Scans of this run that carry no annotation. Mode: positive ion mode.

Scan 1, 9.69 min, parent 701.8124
# Ion m/z	Relative
701.815	100
699.472	7
438.288	7
302.208	6
233.178	7
195.099	5
137.104	5
117.092	7
108.085	6
99.079	6

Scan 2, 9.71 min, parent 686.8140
# Ion m/z	Relative
291.221	49
264.104	49
225.109	55
206.140	68
175.134	62
157.123	54
137.104	63
117.089	67
108.083	100
87.043	58

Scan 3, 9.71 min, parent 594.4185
# Ion m/z	Relative
594.422	100
592.412	9
591.431	15
591.386	11
590.896	9
265.153	9
174.084	8
85.099	8
83.022	8
80.945	9

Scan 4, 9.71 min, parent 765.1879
# Ion m/z	Relative
765.189	100
763.539	83
758.987	15
667.803	15
649.529	14
595.499	15
579.943	14
343.901	16
337.150	17
273.194	15

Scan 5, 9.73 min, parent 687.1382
# Ion m/z	Relative
687.137	100
685.457	9
685.408	9
685.341	9
623.749	12
433.284	9
410.261	9
172.813	10
117.091	10
108.084	14

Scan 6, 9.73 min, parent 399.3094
# Ion m/z	Relative
399.308	100
397.335	9
397.290	8
377.999	11
377.236	8
268.934	8
235.093	8
158.941	8
123.046	7
115.960	9

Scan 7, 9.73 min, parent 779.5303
# Ion m/z	Relative
779.524	66
777.537	100
776.031	50
433.918	45
324.900	38
223.124	43
216.168	33
208.141	44
175.134	43
148.996	29

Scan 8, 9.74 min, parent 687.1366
# Ion m/z	Relative
687.139	100
685.445	33
684.788	21
684.709	19
371.247	17
251.086	16
195.149	25
166.128	15
137.106	18
99.081	18

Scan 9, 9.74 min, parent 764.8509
# Ion m/z	Relative
764.849	100
762.883	17
749.738	15
680.460	20
377.793	15
291.053	16
247.169	16
233.177	16
173.155	15
173.070	20

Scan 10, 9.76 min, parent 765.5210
# Ion m/z	Relative
765.520	38
763.860	69
763.536	100
763.179	13
762.014	13
597.380	9
536.381	8
504.328	10
397.295	9
321.727	9

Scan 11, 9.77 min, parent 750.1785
# Ion m/z	Relative
750.175	100
748.518	61
747.546	22
747.054	31
737.670	24
702.693	25
645.089	23
447.288	22
175.134	27
173.081	29

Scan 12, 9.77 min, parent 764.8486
# Ion m/z	Relative
764.853	100
763.237	31
763.184	23
763.044	23
762.530	21
761.268	15
724.496	14
721.821	14
496.313	19
402.071	19

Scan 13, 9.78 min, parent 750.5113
# Ion m/z	Relative
750.511	100
749.009	13
748.546	20
748.505	13
747.563	20
640.984	10
446.297	12
428.346	9
413.144	11
283.258	11

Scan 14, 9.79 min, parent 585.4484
# Ion m/z	Relative
585.448	100
583.288	5
557.994	5
530.387	4
529.388	6
437.209	4
336.948	3
282.287	3
217.104	6
208.090	4

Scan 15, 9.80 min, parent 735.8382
# Ion m/z	Relative
735.834	100
734.016	13
733.533	34
733.035	20
732.992	16
732.529	20
732.488	18
395.016	13
157.102	15
79.065	13

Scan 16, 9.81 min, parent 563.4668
# Ion m/z	Relative
563.467	49
561.393	25
508.398	19
507.405	30
293.171	40
238.117	18
237.112	100
210.123	31
209.113	84
153.053	17

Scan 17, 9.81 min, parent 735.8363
# Ion m/z	Relative
735.837	100
734.181	18
734.022	15
733.857	17
733.532	34
733.041	17
732.548	12
307.704	17
173.077	27
108.083	15

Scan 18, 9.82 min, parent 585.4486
# Ion m/z	Relative
585.447	100
583.294	2
582.397	4
536.716	2
529.388	2
335.073	2
267.164	2
224.921	2
149.103	2
134.996	2

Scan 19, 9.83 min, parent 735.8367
# Ion m/z	Relative
735.834	100
734.015	22
733.498	15
733.037	13
732.534	12
586.440	10
233.172	9
175.138	13
173.082	9
123.119	10

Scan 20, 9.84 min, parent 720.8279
# Ion m/z	Relative
719.182	45
719.008	41
718.186	32
717.731	48
717.523	100
717.034	98
704.742	32
225.150	32
185.114	38
130.107	32

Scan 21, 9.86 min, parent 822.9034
# Ion m/z	Relative
822.913	100
820.583	37
819.582	27
819.099	34
763.833	37
657.257	23
582.328	23
305.880	30
287.189	25
282.951	27

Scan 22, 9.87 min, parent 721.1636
# Ion m/z	Relative
721.165	100
719.482	14
718.737	17
718.034	26
717.976	14
717.728	14
717.498	16
473.986	11
417.949	11
225.154	13

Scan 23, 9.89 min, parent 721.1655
# Ion m/z	Relative
721.161	100
718.566	10
718.494	10
717.982	12
717.512	17
505.332	10
435.307	10
307.723	12
243.161	9
117.088	15

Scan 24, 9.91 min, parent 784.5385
# Ion m/z	Relative
784.540	100
782.544	16
781.888	9
781.596	10
781.184	9
746.235	9
689.232	11
563.381	13
229.122	8
89.057	8

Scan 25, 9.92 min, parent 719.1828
# Ion m/z	Relative
717.526	69
717.029	63
716.526	100
697.026	13
525.834	14
493.664	13
233.179	14
223.120	13
175.130	17
157.121	12

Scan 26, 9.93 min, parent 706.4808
# Ion m/z	Relative
706.486	100
704.535	20
703.488	18
583.379	19
371.294	23
313.707	15
215.144	20
175.132	18
137.106	17
108.084	17

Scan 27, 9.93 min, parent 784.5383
# Ion m/z	Relative
784.534	100
782.284	9
781.593	18
633.742	9
381.236	9
357.339	9
312.696	10
275.092	9
261.706	9
197.077	17

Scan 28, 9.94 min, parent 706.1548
# Ion m/z	Relative
706.145	100
704.001	13
703.527	14
702.990	14
607.425	11
302.201	14
291.224	13
175.135	18
117.089	22
81.027	15

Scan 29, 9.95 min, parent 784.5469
# Ion m/z	Relative
784.536	100
782.625	15
782.562	22
781.551	9
724.243	9
564.375	10
545.757	11
349.250	9
236.996	9
87.047	14

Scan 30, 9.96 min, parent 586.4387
# Ion m/z	Relative
586.440	100
584.340	10
583.867	13
564.447	9
345.155	9
329.954	8
285.130	13
249.114	8
141.091	9
119.955	9

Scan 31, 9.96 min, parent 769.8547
# Ion m/z	Relative
769.857	100
767.584	18
767.537	15
767.043	15
766.566	16
766.053	18
728.832	12
728.750	12
687.120	14
686.447	12

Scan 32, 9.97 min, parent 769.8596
# Ion m/z	Relative
769.851	100
768.053	14
767.561	12
720.826	12
638.451	9
553.347	10
463.348	9
388.714	12
281.176	11
193.079	9

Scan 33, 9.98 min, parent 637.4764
# Ion m/z	Relative
637.474	100
634.322	7
625.444	6
474.274	6
467.329	7
406.343	6
327.232	7
267.841	6
261.171	7
244.157	6

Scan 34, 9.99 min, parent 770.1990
# Ion m/z	Relative
770.196	100
768.551	39
768.276	26
768.174	36
767.837	36
759.965	30
749.374	27
741.053	27
577.341	26
237.121	33

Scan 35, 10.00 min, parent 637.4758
# Ion m/z	Relative
637.478	100
614.425	7
572.336	8
518.330	8
411.090	7
364.226	8
350.169	6
327.274	8
323.166	6
215.143	6

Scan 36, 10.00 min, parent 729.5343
# Ion m/z	Relative
729.530	41
727.558	7
726.508	6
687.450	11
686.444	54
685.435	100
532.042	6
297.194	9
221.107	6
177.076	6

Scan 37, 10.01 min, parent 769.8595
# Ion m/z	Relative
769.862	100
767.554	17
740.506	12
713.157	10
682.802	10
540.367	10
315.126	11
267.845	15
117.067	10
87.050	13

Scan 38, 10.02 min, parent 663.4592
# Ion m/z	Relative
663.452	100
661.952	12
659.990	15
607.390	25
551.329	38
495.262	43
439.200	39
383.145	36
380.242	11
327.068	13

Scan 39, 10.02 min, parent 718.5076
# Ion m/z	Relative
718.502	69
716.524	100
716.402	14
715.883	14
715.518	20
706.363	17
663.459	17
431.264	14
115.070	16
99.075	13

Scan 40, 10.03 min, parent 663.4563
# Ion m/z	Relative
663.456	100
659.989	14
607.386	38
552.332	16
551.325	37
496.272	18
495.268	44
439.204	41
383.140	29
327.076	16

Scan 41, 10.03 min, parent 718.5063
# Ion m/z	Relative
718.503	72
716.955	17
716.525	100
663.458	24
551.320	20
545.327	17
384.152	14
350.259	13
271.153	14
175.130	17

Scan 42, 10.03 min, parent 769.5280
# Ion m/z	Relative
767.539	57
766.540	100
766.498	49
764.679	63
659.430	65
635.417	47
603.256	56
311.291	58
205.050	49
111.117	49

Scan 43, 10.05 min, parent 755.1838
# Ion m/z	Relative
755.185	100
753.517	22
753.043	13
752.486	16
752.021	14
685.434	12
474.314	11
445.296	13
299.056	12
117.090	18

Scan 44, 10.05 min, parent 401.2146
# Ion m/z	Relative
399.307	100
360.193	10
353.676	27
353.185	12
332.962	8
193.044	6
165.043	7
159.970	9
117.960	7
115.964	7

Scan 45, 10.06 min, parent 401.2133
# Ion m/z	Relative
399.307	64
399.270	16
389.704	18
354.172	17
353.677	23
353.182	21
352.677	100
344.661	15
222.018	14
191.144	24

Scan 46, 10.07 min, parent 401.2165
# Ion m/z	Relative
399.309	100
390.705	15
378.004	23
368.996	13
367.993	20
360.190	15
354.179	20
353.678	57
353.180	48
352.679	98

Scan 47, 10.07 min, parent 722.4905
# Ion m/z	Relative
720.816	7
686.438	32
685.436	100
664.459	10
663.456	18
607.392	9
551.331	10
495.266	10
439.203	7
383.140	7

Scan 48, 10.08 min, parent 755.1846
# Ion m/z	Relative
755.188	100
753.531	20
686.459	18
685.432	12
525.338	12
495.261	14
438.784	11
313.105	12
203.775	12
203.028	11

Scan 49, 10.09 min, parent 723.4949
# Ion m/z	Relative
721.491	6
721.158	4
720.826	9
686.440	31
685.437	100
664.458	6
663.455	10
551.327	5
495.262	14
439.198	5

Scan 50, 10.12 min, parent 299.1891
# Ion m/z	Relative
278.008	35
263.234	31
254.116	42
253.169	64
212.144	38
212.090	49
172.079	38
139.073	33
133.086	100
117.958	44

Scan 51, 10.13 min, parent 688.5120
# Ion m/z	Relative
688.512	23
686.438	52
686.122	4
685.437	100
684.971	5
684.714	6
641.420	3
277.024	4
237.126	4
80.023	4

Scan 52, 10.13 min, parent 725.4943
# Ion m/z	Relative
725.502	12
721.502	5
720.156	6
686.440	44
685.434	100
664.472	8
663.453	11
535.077	7
306.140	5
177.109	5

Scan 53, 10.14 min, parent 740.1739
# Ion m/z	Relative
740.174	100
738.525	15
737.508	10
737.035	7
736.682	8
395.277	8
296.688	7
251.085	8
233.177	12
215.146	10

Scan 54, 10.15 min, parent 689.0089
# Ion m/z	Relative
689.016	50
687.430	33
687.365	10
687.123	12
686.441	81
685.435	100
648.658	9
565.708	7
195.100	7
179.113	8

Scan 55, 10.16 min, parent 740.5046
# Ion m/z	Relative
740.507	100
739.000	20
738.852	10
738.758	24
738.500	12
737.507	7
605.401	7
251.132	6
181.082	6
96.004	6

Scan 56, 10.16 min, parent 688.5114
# Ion m/z	Relative
688.503	55
686.794	6
686.433	48
686.029	17
685.432	100
685.346	7
685.216	9
684.966	8
472.916	6
409.261	7

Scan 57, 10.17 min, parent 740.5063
# Ion m/z	Relative
740.506	100
739.000	11
738.852	8
738.757	25
738.519	13
737.490	7
612.890	6
319.234	6
117.090	10
99.078	7

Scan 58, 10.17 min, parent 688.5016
# Ion m/z	Relative
688.501	65
686.533	14
686.441	80
686.065	12
685.504	13
685.438	100
670.409	10
556.947	10
390.309	12
305.146	9

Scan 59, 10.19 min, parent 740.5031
# Ion m/z	Relative
740.505	100
738.842	9
738.755	23
738.523	10
737.395	6
737.244	5
622.424	5
413.001	5
157.104	5
117.089	6

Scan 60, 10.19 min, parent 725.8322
# Ion m/z	Relative
725.835	79
724.254	33
724.003	18
686.450	55
685.434	100
685.358	17
496.321	16
479.337	15
420.256	14
307.975	21
